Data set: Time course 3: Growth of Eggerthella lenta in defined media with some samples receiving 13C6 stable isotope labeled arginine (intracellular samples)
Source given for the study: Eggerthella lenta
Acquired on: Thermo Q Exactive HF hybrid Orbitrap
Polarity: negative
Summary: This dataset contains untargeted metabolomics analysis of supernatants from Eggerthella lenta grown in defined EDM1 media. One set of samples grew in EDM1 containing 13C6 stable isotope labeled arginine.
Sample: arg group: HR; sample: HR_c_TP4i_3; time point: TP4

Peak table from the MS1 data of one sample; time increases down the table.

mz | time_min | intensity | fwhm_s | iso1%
91.0060 | 1.63 | 3.1e4 | 8 | -
263.8897 | 1.63 | 2.2e4 | 22 | -
188.8978 | 1.63 | 2.1e4 | 3 | -
190.8949 | 1.63 | 1.9e4 | 4 | -
157.8631 | 1.63 | 1.8e4 | 5 | -
167.9319 | 1.64 | 1.1e5 | 6 | -
115.0765 | 1.64 | 1.1e5 | 8 | -
90.9882 | 1.64 | 5.5e4 | 4 | -
169.9289 | 1.64 | 3.3e4 | 6 | -
193.9323 | 1.64 | 1.8e4 | 31 | -
129.0194 | 1.65 | 1.4e5 | 5 | -
231.8662 | 1.65 | 2.7e4 | 19 | -
350.8685 | 1.65 | 2.3e4 | 31 | -
102.9336 | 1.65 | 2.0e4 | 16 | -
143.0350 | 1.65 | 2.0e4 | 8 | -
183.0334 | 1.65 | 1.8e4 | 9 | -
139.0071 | 1.65 | 1.7e4 | 9 | -
275.8800 | 1.66 | 4.4e4 | 35 | -
91.0071 | 1.66 | 1.9e4 | 8 | -
100.9050 | 1.66 | 1.7e4 | 12 | -
184.0617 | 1.68 | 3.9e4 | 4 | -
230.9965 | 1.68 | 2.1e4 | 10 | -
198.1139 | 1.68 | 1.8e4 | 9 | -
115.0038 | 1.69 | 1.5e5 | 5 | -
130.0510 | 1.69 | 1.1e5 | 4 | -
189.1135 | 1.69 | 5.1e4 | 6 | -
90.9871 | 1.69 | 4.1e4 | 13 | -
231.8640 | 1.69 | 2.2e4 | 8 | -
71.0139 | 1.69 | 2.2e4 | 5 | -
181.0178 | 1.69 | 2.1e4 | 9 | -
246.8645 | 1.69 | 1.4e4 | 21 | -
122.0329 | 1.73 | 1.4e4 | 9 | -
189.8891 | 1.73 | 1.3e4 | 16 | -
264.9475 | 1.73 | 1.3e4 | 36 | -
187.8137 | 1.73 | 1.3e4 | 21 | -
180.8998 | 1.74 | 9.7e4 | 39 | -
255.0910 | 1.74 | 1.6e4 | 11 | -
214.8213 | 1.74 | 1.4e4 | 10 | -
94.9807 | 1.74 | 1.4e4 | 38 | -
386.8417 | 1.75 | 7.9e4 | 37 | -
172.0981 | 1.75 | 7.6e4 | 4 | -
229.8744 | 1.75 | 3.3e4 | 38 | -
207.0125 | 1.75 | 1.6e4 | 13 | -
197.8900 | 1.76 | 1.5e5 | 37 | -
93.0459 | 1.76 | 1.3e5 | 4 | -
144.0456 | 1.76 | 1.0e5 | 7 | -
124.9915 | 1.76 | 6.7e4 | 8 | -
340.8364 | 1.76 | 3.8e4 | 33 | -
190.9753 | 1.76 | 3.4e4 | 16 | -
335.8915 | 1.76 | 2.8e4 | 35 | -
80.9750 | 1.76 | 2.0e4 | 40 | -
390.8385 | 1.76 | 1.8e4 | 12 | -
155.8971 | 1.76 | 1.4e4 | 36 | -
146.9454 | 1.76 | 1.4e4 | 12 | -
100.9337 | 1.78 | 1.9e5 | 12 | -
388.8419 | 1.78 | 3.3e4 | 36 | -
326.0370 | 1.78 | 2.2e4 | 35 | -
335.8624 | 1.78 | 1.9e4 | 32 | -
212.0866 | 1.78 | 1.6e4 | 7 | -
234.9343 | 1.78 | 1.3e4 | 6 | -
173.0820 | 1.79 | 1.2e5 | 4 | -
61.9976 | 1.79 | 3.1e4 | 6 | -
192.9329 | 1.79 | 2.6e4 | 13 | -
231.9992 | 1.79 | 2.5e4 | 22 | -
484.7909 | 1.79 | 2.0e4 | 33 | -
184.8900 | 1.79 | 1.8e4 | 31 | -
118.9267 | 1.79 | 1.4e4 | 16 | -
354.0319 | 1.79 | 1.3e4 | 34 | -
103.0402 | 1.80 | 9.5e4 | 4 | -
143.8652 | 1.80 | 6.3e4 | 37 | -
170.8710 | 1.80 | 4.7e4 | 34 | -
317.8306 | 1.80 | 3.7e4 | 35 | -
246.1137 | 1.80 | 2.4e4 | 4 | -
138.9069 | 1.80 | 1.7e4 | 36 | -
191.8553 | 1.81 | 9.7e4 | 36 | -
339.8387 | 1.81 | 5.9e4 | 37 | -
325.8624 | 1.81 | 2.8e4 | 36 | -
158.8469 | 1.81 | 1.7e4 | 15 | -
185.0280 | 1.81 | 1.5e4 | 14 | -
126.8811 | 1.82 | 3.0e4 | 35 | -
199.0072 | 1.82 | 2.7e4 | 11 | -
376.8129 | 1.82 | 2.4e4 | 35 | -
164.0355 | 1.82 | 1.7e4 | 10 | -
187.8144 | 1.82 | 1.3e4 | 17 | -
118.0511 | 1.84 | 1.2e5 | 8 | -
189.1135 | 1.84 | 1.7e4 | 4 | -
175.0977 | 1.84 | 1.4e4 | 5 | -
162.8392 | 1.85 | 1.7e5 | 36 | -
164.8362 | 1.85 | 5.7e4 | 37 | -
146.9721 | 1.85 | 2.7e4 | 17 | -
190.8781 | 1.85 | 2.7e4 | 4 | -
153.9001 | 1.86 | 4.3e4 | 35 | -
172.8679 | 1.86 | 3.3e4 | 35 | -
183.0335 | 1.86 | 1.5e4 | 5 | -
187.8571 | 1.86 | 1.5e4 | 4 | -
486.7673 | 1.86 | 1.3e4 | 16 | -
98.9492 | 1.88 | 5.4e4 | 37 | -
100.9052 | 1.88 | 1.7e4 | 7 | -
117.0558 | 1.89 | 6.8e4 | 16 | -
199.8870 | 1.89 | 5.3e4 | 36 | -
185.0821 | 1.89 | 3.2e4 | 4 | -
146.9447 | 1.89 | 1.7e4 | 24 | -
264.9809 | 1.89 | 1.3e4 | 10 | -
408.8240 | 1.90 | 1.7e4 | 34 | -
187.9081 | 1.90 | 1.3e4 | 31 | -
160.8421 | 1.91 | 1.9e5 | 37 | -
110.9758 | 1.91 | 1.4e5 | 3 | -
244.1378 | 1.91 | 7.0e4 | 16 | 16
211.0284 | 1.91 | 5.1e4 | 10 | -
315.8336 | 1.91 | 4.6e4 | 37 | -
113.0245 | 1.91 | 2.3e4 | 8 | -
240.8557 | 1.91 | 1.3e4 | 7 | -
217.1083 | 1.94 | 3.5e4 | 6 | -
112.9717 | 1.96 | 1.3e4 | 7 | -
85.9997 | 1.97 | 5.4e4 | 38 | -
141.8681 | 1.99 | 1.0e5 | 36 | -
185.8659 | 1.99 | 6.5e4 | 36 | -
112.9645 | 1.99 | 2.3e4 | 10 | -
146.9072 | 1.99 | 2.3e4 | 12 | -
113.0086 | 1.99 | 2.2e4 | 9 | -
403.8318 | 1.99 | 1.7e4 | 37 | -
118.0510 | 2.00 | 1.3e5 | 10 | -
294.8967 | 2.00 | 4.0e4 | 11 | -
355.8507 | 2.00 | 3.2e4 | 17 | -
212.0192 | 2.00 | 2.8e4 | 34 | -
219.9302 | 2.00 | 1.5e4 | 18 | -
193.9269 | 2.00 | 1.4e4 | 18 | -
91.0078 | 2.00 | 1.4e4 | 4 | -
122.8941 | 2.01 | 1.3e5 | 15 | -
116.0718 | 2.01 | 1.2e5 | 71 | -
370.8394 | 2.01 | 6.1e4 | 10 | -
104.9281 | 2.01 | 3.3e4 | 10 | -
292.8704 | 2.01 | 2.3e4 | 14 | -
356.8293 | 2.01 | 2.2e4 | 6 | -
201.0771 | 2.01 | 1.8e4 | 7 | -
216.8185 | 2.01 | 1.8e4 | 13 | -
131.0542 | 2.01 | 1.6e4 | 4 | -
324.8465 | 2.02 | 5.1e4 | 10 | -
232.8591 | 2.02 | 4.9e4 | 9 | -
195.8111 | 2.02 | 3.9e4 | 11 | -
221.8747 | 2.02 | 3.5e4 | 12 | -
246.8644 | 2.02 | 3.1e4 | 9 | -
184.9150 | 2.02 | 2.5e4 | 12 | -
194.9059 | 2.02 | 2.0e4 | 13 | -
138.0197 | 2.02 | 1.7e4 | 21 | -
185.8960 | 2.02 | 1.3e4 | 39 | -
383.8479 | 2.04 | 7.7e4 | 9 | -
182.9195 | 2.04 | 6.0e4 | 13 | -
204.9322 | 2.04 | 5.5e4 | 10 | -
222.9137 | 2.04 | 4.4e4 | 9 | -
135.9187 | 2.04 | 2.4e4 | 8 | -
220.9270 | 2.04 | 2.1e4 | 8 | -
370.8526 | 2.04 | 1.9e4 | 6 | -
358.8271 | 2.04 | 1.8e4 | 10 | -
326.8466 | 2.04 | 1.8e4 | 6 | -
216.9371 | 2.04 | 1.7e4 | 4 | -
259.8776 | 2.05 | 7.2e4 | 6 | -
311.8574 | 2.05 | 5.7e4 | 8 | -
90.9878 | 2.05 | 5.5e4 | 9 | -
249.9222 | 2.05 | 5.5e4 | 10 | -
91.0190 | 2.05 | 4.6e4 | 6 | -
205.9234 | 2.05 | 4.1e4 | 10 | -
161.8848 | 2.05 | 3.9e4 | 54 | -
91.0062 | 2.05 | 3.1e4 | 19 | -
207.0512 | 2.05 | 1.6e4 | 19 | -
118.9269 | 2.05 | 1.4e4 | 12 | -
167.9246 | 2.05 | 1.4e4 | 5 | -
336.8794 | 2.06 | 1.7e5 | 7 | -
163.9289 | 2.06 | 1.7e5 | 10 | -
193.9108 | 2.06 | 1.6e5 | 8 | -
118.0510 | 2.06 | 1.5e5 | 37 | -
170.8842 | 2.06 | 1.3e5 | 13 | -
161.9138 | 2.06 | 1.2e5 | 7 | -
130.0510 | 2.06 | 1.2e5 | 26 | -
366.8577 | 2.06 | 1.0e5 | 52 | -
60.9753 | 2.06 | 7.9e4 | 8 | -
180.9192 | 2.06 | 7.6e4 | 10 | -
265.9124 | 2.06 | 7.3e4 | 7 | -
162.9400 | 2.06 | 6.9e4 | 7 | -
60.9763 | 2.06 | 5.8e4 | 8 | -
273.8840 | 2.06 | 5.7e4 | 8 | -
214.9356 | 2.06 | 4.9e4 | 11 | -
180.0338 | 2.06 | 4.8e4 | 10 | -
186.9057 | 2.06 | 4.7e4 | 10 | -
62.9854 | 2.06 | 4.5e4 | 8 | -
316.9097 | 2.06 | 4.5e4 | 12 | -
231.9430 | 2.06 | 4.1e4 | 8 | -
379.8660 | 2.06 | 3.7e4 | 9 | -
245.9658 | 2.06 | 3.7e4 | 7 | -
61.4741 | 2.06 | 3.6e4 | 8 | -
214.8682 | 2.06 | 3.5e4 | 16 | -
372.8401 | 2.06 | 3.4e4 | 10 | -
102.9336 | 2.06 | 3.0e4 | 10 | -
124.9840 | 2.06 | 3.0e4 | 8 | -
288.9126 | 2.06 | 3.0e4 | 8 | -
223.8725 | 2.06 | 2.8e4 | 8 | -
61.4751 | 2.06 | 2.6e4 | 7 | -
188.9042 | 2.06 | 2.5e4 | 10 | -
101.9249 | 2.06 | 2.4e4 | 6 | -
278.8650 | 2.06 | 2.4e4 | 5 | -
365.8497 | 2.06 | 2.2e4 | 13 | -
223.9119 | 2.06 | 2.2e4 | 10 | -
66.0098 | 2.06 | 2.2e4 | 47 | -
165.9294 | 2.06 | 2.2e4 | 10 | -
161.9337 | 2.06 | 2.0e4 | 4 | -
119.9238 | 2.06 | 1.9e4 | 8 | -
148.9702 | 2.06 | 1.7e4 | 5 | -
126.0309 | 2.06 | 1.7e4 | 26 | -
374.8382 | 2.06 | 1.6e4 | 10 | -
127.0149 | 2.06 | 1.4e4 | 12 | -
91.9213 | 2.06 | 1.3e4 | 9 | -
249.8490 | 2.07 | 1.0e5 | 7 | -
286.8971 | 2.07 | 8.7e4 | 5 | -
276.8680 | 2.07 | 8.2e4 | 6 | -
269.9070 | 2.07 | 8.1e4 | 8 | -
228.9047 | 2.07 | 8.0e4 | 12 | -
209.9190 | 2.07 | 7.8e4 | 11 | -
282.8413 | 2.07 | 6.9e4 | 13 | -
341.8363 | 2.07 | 6.5e4 | 10 | -
163.9137 | 2.07 | 5.2e4 | 8 | -
214.8235 | 2.07 | 5.0e4 | 16 | -
319.8893 | 2.07 | 4.9e4 | 8 | -
211.9148 | 2.07 | 3.3e4 | 10 | -
246.9278 | 2.07 | 3.0e4 | 13 | -
261.8750 | 2.07 | 2.2e4 | 7 | -
285.9001 | 2.07 | 2.1e4 | 5 | -
260.8973 | 2.07 | 1.8e4 | 5 | -
380.8666 | 2.07 | 1.6e4 | 6 | -
326.8770 | 2.07 | 1.5e4 | 5 | -
226.9093 | 2.08 | 1.8e5 | 13 | -
309.8605 | 2.08 | 1.4e5 | 8 | -
252.9164 | 2.08 | 9.7e4 | 10 | -
251.8462 | 2.08 | 6.1e4 | 8 | -
303.8871 | 2.08 | 4.2e4 | 5 | -
245.8247 | 2.08 | 3.5e4 | 8 | -
165.0406 | 2.08 | 3.5e4 | 5 | -
134.8947 | 2.08 | 3.4e4 | 8 | -
333.8998 | 2.08 | 3.2e4 | 7 | -
250.9201 | 2.08 | 2.7e4 | 10 | -
199.9021 | 2.08 | 2.4e4 | 9 | -
315.9306 | 2.08 | 2.4e4 | 8 | -
250.8923 | 2.08 | 2.4e4 | 5 | -
387.8439 | 2.08 | 2.4e4 | 10 | -
498.7845 | 2.08 | 2.2e4 | 11 | -
206.9220 | 2.08 | 2.2e4 | 11 | -
178.9160 | 2.08 | 2.2e4 | 11 | -
211.9215 | 2.08 | 2.1e4 | 7 | -
245.9626 | 2.08 | 2.1e4 | 5 | -
384.8478 | 2.08 | 2.1e4 | 15 | -
165.9090 | 2.08 | 2.1e4 | 10 | -
235.9195 | 2.08 | 1.8e4 | 9 | -
60.7252 | 2.08 | 1.7e4 | 8 | -
114.0197 | 2.08 | 1.5e4 | 13 | -
241.9651 | 2.09 | 1.9e5 | 7 | -
241.8804 | 2.09 | 6.2e4 | 7 | -
247.8993 | 2.09 | 5.9e4 | 8 | -
368.8580 | 2.09 | 3.6e4 | 10 | -
217.8781 | 2.09 | 3.5e4 | 13 | -
343.8371 | 2.09 | 2.8e4 | 10 | -
382.8398 | 2.09 | 2.6e4 | 8 | -
234.8563 | 2.09 | 2.5e4 | 9 | -
89.9258 | 2.09 | 2.5e4 | 12 | -
181.9116 | 2.09 | 1.4e4 | 4 | -
210.0596 | 2.09 | 1.4e4 | 23 | -
243.8321 | 2.10 | 6.4e4 | 8 | -
385.8483 | 2.10 | 4.2e4 | 8 | -
216.9348 | 2.10 | 2.0e4 | 10 | -
225.9098 | 2.10 | 1.8e4 | 8 | -
216.8834 | 2.11 | 5.8e4 | 11 | -
284.8384 | 2.11 | 5.6e4 | 12 | -
214.9399 | 2.11 | 5.5e4 | 10 | -
124.8912 | 2.11 | 4.0e4 | 12 | -
214.8925 | 2.11 | 3.5e4 | 7 | -
237.8864 | 2.11 | 2.7e4 | 10 | -
296.8921 | 2.11 | 1.7e4 | 9 | -
163.9083 | 2.11 | 1.4e4 | 33 | -
186.8978 | 2.13 | 1.2e5 | 16 | -
222.8301 | 2.13 | 4.2e4 | 10 | -
188.8948 | 2.13 | 4.2e4 | 17 | -
263.9196 | 2.13 | 2.7e4 | 17 | -
183.8982 | 2.13 | 2.3e4 | 22 | -
256.8936 | 2.13 | 1.6e4 | 13 | -
117.0217 | 2.13 | 1.6e4 | 7 | -
173.0821 | 2.13 | 1.3e4 | 36 | -
96.9602 | 2.14 | 5.7e4 | 176 | -
213.8836 | 2.14 | 5.3e4 | 21 | -
353.8494 | 2.14 | 3.6e4 | 55 | -
166.8918 | 2.14 | 3.4e4 | 12 | -
218.8764 | 2.14 | 3.3e4 | 24 | -
192.9329 | 2.14 | 2.2e4 | 25 | -
314.8178 | 2.14 | 1.6e4 | 5 | -
206.1553 | 2.14 | 1.3e4 | 19 | -
243.9669 | 2.15 | 2.0e4 | 4 | -
118.9264 | 2.15 | 1.3e4 | 15 | -
187.9290 | 2.16 | 1.4e4 | 23 | -
357.8267 | 2.16 | 1.3e4 | 9 | -
140.9862 | 2.19 | 7.9e4 | 44 | -
130.0510 | 2.21 | 1.1e5 | 4 | 12
185.8658 | 2.21 | 7.8e4 | 36 | -
143.8652 | 2.21 | 7.1e4 | 41 | -
255.9900 | 2.21 | 2.5e4 | 7 | -
403.8319 | 2.21 | 2.2e4 | 11 | -
185.9478 | 2.21 | 2.1e4 | 40 | -
391.8718 | 2.21 | 1.6e4 | 14 | -
147.0300 | 2.21 | 1.5e4 | 5 | -
191.8553 | 2.22 | 1.3e5 | 39 | -
338.8595 | 2.22 | 5.1e4 | 54 | -
188.9495 | 2.22 | 2.2e4 | 4 | -
231.9183 | 2.22 | 1.6e4 | 8 | -
150.9163 | 2.22 | 1.4e4 | 79 | -
192.9110 | 2.22 | 1.3e4 | 28 | -
153.9001 | 2.23 | 3.8e4 | 30 | -
190.9385 | 2.23 | 2.5e4 | 19 | -
316.9425 | 2.23 | 1.6e4 | 3 | -
343.0220 | 2.25 | 2.8e4 | 7 | -
326.0369 | 2.25 | 2.2e4 | 32 | -
351.8680 | 2.25 | 2.0e4 | 34 | -
350.8685 | 2.25 | 1.8e4 | 36 | -
334.8640 | 2.25 | 1.7e4 | 34 | -
327.8596 | 2.25 | 1.5e4 | 25 | -
229.8744 | 2.26 | 2.7e4 | 27 | -
146.9415 | 2.26 | 2.2e4 | 24 | -
197.8900 | 2.27 | 1.4e5 | 34 | -
141.8681 | 2.27 | 1.1e5 | 41 | -
199.8869 | 2.27 | 4.8e4 | 31 | -
146.9721 | 2.27 | 2.5e4 | 35 | -
196.9219 | 2.27 | 2.0e4 | 30 | -
231.8712 | 2.27 | 2.0e4 | 25 | -
335.8621 | 2.27 | 1.5e4 | 7 | -
112.9809 | 2.27 | 1.4e4 | 5 | -
260.9163 | 2.27 | 1.4e4 | 9 | -
118.0299 | 2.27 | 1.3e4 | 38 | -
267.8482 | 2.28 | 4.2e4 | 29 | -
275.8801 | 2.28 | 3.6e4 | 27 | -
190.9183 | 2.28 | 1.9e4 | 10 | -
326.8305 | 2.28 | 1.8e4 | 26 | -
187.8135 | 2.28 | 1.6e4 | 26 | -
484.7911 | 2.28 | 1.6e4 | 30 | -
364.8738 | 2.30 | 1.3e4 | 33 | -
135.0107 | 2.31 | 3.5e4 | 18 | -
113.0084 | 2.31 | 3.0e4 | 15 | -
145.8623 | 2.31 | 1.4e4 | 30 | -
112.0170 | 2.32 | 3.7e4 | 2 | -
182.9887 | 2.32 | 1.9e4 | 81 | -
111.0127 | 2.32 | 1.8e4 | 6 | -
136.8943 | 2.32 | 1.4e4 | 18 | -
297.8696 | 2.32 | 1.3e4 | 32 | -
169.0508 | 2.33 | 1.5e4 | 40 | -
210.9166 | 2.33 | 1.4e4 | 6 | -
263.8898 | 2.34 | 2.5e4 | 31 | -
231.9940 | 2.34 | 2.0e4 | 9 | -
212.9455 | 2.34 | 1.5e4 | 4 | -
452.8638 | 2.34 | 1.4e4 | 5 | -
117.9191 | 2.34 | 1.3e4 | 15 | -
169.0178 | 2.36 | 1.6e5 | 8 | -
349.8676 | 2.36 | 8.8e4 | 64 | -
164.8362 | 2.36 | 7.1e4 | 115 | -
297.9537 | 2.36 | 6.0e4 | 6 | -
219.8456 | 2.36 | 5.0e4 | 30 | -
256.9505 | 2.36 | 4.8e4 | 5 | -
258.9508 | 2.36 | 4.2e4 | 7 | -
182.8966 | 2.36 | 3.2e4 | 90 | -
221.9030 | 2.36 | 2.8e4 | 121 | -
203.0928 | 2.36 | 2.6e4 | 12 | -
208.9188 | 2.36 | 2.2e4 | 7 | -
190.8886 | 2.36 | 2.1e4 | 26 | -
260.9465 | 2.36 | 2.1e4 | 5 | -
408.8240 | 2.36 | 1.9e4 | 17 | -
324.9381 | 2.36 | 1.7e4 | 5 | -
142.9290 | 2.36 | 1.6e4 | 45 | -
141.0017 | 2.36 | 1.6e4 | 38 | -
173.9263 | 2.37 | 1.4e5 | 173 | -
255.8224 | 2.37 | 1.4e5 | 32 | -
98.9492 | 2.37 | 6.0e4 | 119 | -
90.9880 | 2.37 | 5.6e4 | 25 | -
136.9099 | 2.37 | 5.0e4 | 91 | -
285.9089 | 2.37 | 4.9e4 | 36 | -
112.9637 | 2.37 | 3.4e4 | 14 | -
100.9462 | 2.37 | 1.9e4 | 36 | -
227.8947 | 2.37 | 1.4e4 | 45 | -
82.9542 | 2.37 | 1.4e4 | 17 | -
92.9201 | 2.37 | 1.4e4 | 30 | -
157.0507 | 2.37 | 1.3e4 | 20 | -
187.8889 | 2.37 | 1.3e4 | 24 | -
251.9483 | 2.37 | 1.3e4 | 4 | -
183.0334 | 2.38 | 2.7e4 | 9 | -
259.8164 | 2.39 | 4.7e4 | 30 | -
124.9551 | 2.41 | 2.4e4 | 37 | -
298.9431 | 2.41 | 1.8e4 | 31 | -
274.9865 | 2.41 | 1.7e4 | 15 | -
157.9314 | 2.41 | 1.7e4 | 30 | -
215.0050 | 2.41 | 1.3e4 | 11 | -
386.8417 | 2.42 | 5.9e4 | 37 | -
170.8710 | 2.42 | 4.1e4 | 35 | -
128.0177 | 2.42 | 3.3e4 | 8 | -
261.8927 | 2.42 | 2.8e4 | 30 | -
342.8536 | 2.42 | 1.4e4 | 35 | -
190.9209 | 2.42 | 1.3e4 | 5 | -
206.0824 | 2.43 | 1.5e4 | 10 | -
147.0663 | 2.44 | 2.2e4 | 5 | -
